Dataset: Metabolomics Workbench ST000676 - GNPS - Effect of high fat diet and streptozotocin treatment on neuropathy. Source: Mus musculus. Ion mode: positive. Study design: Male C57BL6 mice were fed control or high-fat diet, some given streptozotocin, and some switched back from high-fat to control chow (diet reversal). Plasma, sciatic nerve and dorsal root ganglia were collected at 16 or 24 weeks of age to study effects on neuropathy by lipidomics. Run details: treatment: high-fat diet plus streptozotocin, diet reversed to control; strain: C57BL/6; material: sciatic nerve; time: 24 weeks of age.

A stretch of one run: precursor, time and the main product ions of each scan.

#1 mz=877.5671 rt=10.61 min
peakList:
  577.5160: 100
  603.5316: 94
  578.5198: 85
  604.5359: 73
  860.7776: 18
  576.5067: 14
  606.5498: 13
  575.5036: 10
  605.5507: 8
  265.2520: 7
  875.0046: 5
  580.5317: 5
  579.5305: 4
  266.2561: 3

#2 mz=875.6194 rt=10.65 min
peakList:
  690.6456: 100
  576.5038: 67
  575.5065: 34
  602.5242: 32
  578.5219: 26
  577.5198: 24
  604.5352: 23
  603.5327: 18
  601.5174: 14
  184.0725: 10
  689.6401: 7
  788.6154: 7
  858.7863: 5
  858.7488: 4

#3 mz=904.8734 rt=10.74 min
peakList:
  605.5472: 100
  603.5338: 57
  604.5386: 33
  577.5192: 22
  631.5658: 22
  887.8020: 9
  607.5580: 6
  602.5213: 5
  606.5540: 5

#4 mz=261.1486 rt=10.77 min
peakList:
  98.9766: 100
  159.0325: 74
  159.0423: 37
  158.9946: 31
  140.9982: 23
  243.2099: 15
  97.0655: 10

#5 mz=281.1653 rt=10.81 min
peakList:
  151.0276: 100
  150.0265: 79
  149.0226: 52
  281.1653: 20
  207.0909: 17
  206.0885: 7
  121.0283: 4
  123.0338: 4
  122.0301: 4
  205.0809: 3

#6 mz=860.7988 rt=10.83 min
peakList:
  675.6271: 100
  563.5389: 72
  561.5211: 44
  603.5435: 43
  843.7731: 29
  587.5342: 22
  184.0708: 17
  575.4978: 15
  601.5332: 13
  589.5444: 12
  687.6198: 10
  577.5158: 8
  601.5082: 8
  537.5317: 7
  589.5742: 7
  591.5667: 6
  800.6613: 6
  587.5635: 5
  573.5008: 5
  577.5416: 4
  565.5482: 4
  719.6957: 3
  185.0774: 3

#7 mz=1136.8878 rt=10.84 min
peakList:
  1136.8953: 100
  502.2899: 42
  750.5398: 34
  624.6295: 9
  652.6611: 7
  459.2456: 4
  634.6479: 2
  606.6230: 2
  1119.0240: 2

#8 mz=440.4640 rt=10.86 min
peakList:
  440.4576: 100
  352.3589: 36
  423.4325: 24
  369.3853: 3
  423.2542: 2
  72.0810: 1
  422.2641: 1
  88.1131: 1
  180.9854: 1

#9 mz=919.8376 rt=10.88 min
peakList:
  919.8485: 100
  620.5683: 23
  619.5635: 11
  604.5369: 11
  603.5338: 6
  632.5714: 3
  592.5389: 2
  591.5434: 2
  618.5537: 2
  606.5572: 2
  631.5576: 1
  902.8270: 1
  646.5834: 1
  617.5587: 1
  909.7858: 1
  605.5461: 1

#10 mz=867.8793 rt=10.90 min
peakList:
  580.5369: 100
  579.5327: 78
  582.1194: 6
  253.2527: 4
  865.0529: 4
  578.6926: 3

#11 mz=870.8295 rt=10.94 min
peakList:
  870.8246: 100
  582.5428: 51
  581.5401: 38
  583.5425: 30
  184.0719: 21
  580.5386: 15
  685.6201: 5
  573.4739: 4
  599.4997: 3
  853.7305: 3
  579.5261: 3
  575.4983: 2

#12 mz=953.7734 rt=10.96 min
peakList:
  953.7808: 100
  871.7648: 71
  895.6919: 9

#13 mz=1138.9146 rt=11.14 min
peakList:
  1138.9131: 100
  502.2907: 39
  752.5569: 29
  459.2506: 4

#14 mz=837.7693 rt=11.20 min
peakList:
  837.7612: 100
  778.6069: 16
  654.6138: 7
  662.6097: 1
  564.5167: 1
  538.5112: 1

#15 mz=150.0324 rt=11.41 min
peakList:
  122.0312: 100
  66.0431: 72
  65.0397: 44
  94.0363: 43
  121.0288: 20
  93.0319: 18

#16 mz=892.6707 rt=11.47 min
peakList:
  892.6764: 100
  619.5995: 57
  593.5826: 45
  875.8439: 10
  577.5207: 10
  833.6014: 7
  709.6108: 5
  810.5958: 5
  563.5353: 5
  591.5753: 4
  857.6998: 3
  565.5560: 2
  605.5457: 2
  827.6642: 2

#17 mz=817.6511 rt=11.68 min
peakList:
  184.0719: 100
  730.5752: 19
  185.0748: 15
  632.5663: 12
  759.5653: 5
  339.2888: 4
  186.0775: 4

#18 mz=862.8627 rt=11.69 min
peakList:
  862.8563: 100
  563.5760: 32
  589.5914: 32
  591.6064: 8
  561.5587: 6
  677.6355: 5
  689.6432: 5
  563.5082: 4
  845.8468: 3
  775.5255: 3
  589.5192: 2
  535.5449: 2
  577.5135: 2
  533.5243: 2
  575.5066: 1
  591.5198: 1
  603.5273: 1

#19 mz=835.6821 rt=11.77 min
peakList:
  776.5893: 100
  652.6003: 48
  748.4933: 19

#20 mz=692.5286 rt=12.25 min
peakList:
  414.2690: 100
  577.5200: 81
  413.2646: 71
  692.5229: 30
  301.1410: 29
  302.1444: 19
  675.4979: 3

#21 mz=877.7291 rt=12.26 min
peakList:
  578.5190: 100
  604.5363: 58
  577.5193: 49
  603.5330: 28
  692.6517: 13
  576.5090: 7
  860.7744: 5
  580.5350: 5
  575.5043: 4
  579.5255: 3
  605.5513: 3

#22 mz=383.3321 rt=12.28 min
peakList:
  301.1400: 100
  383.3286: 61
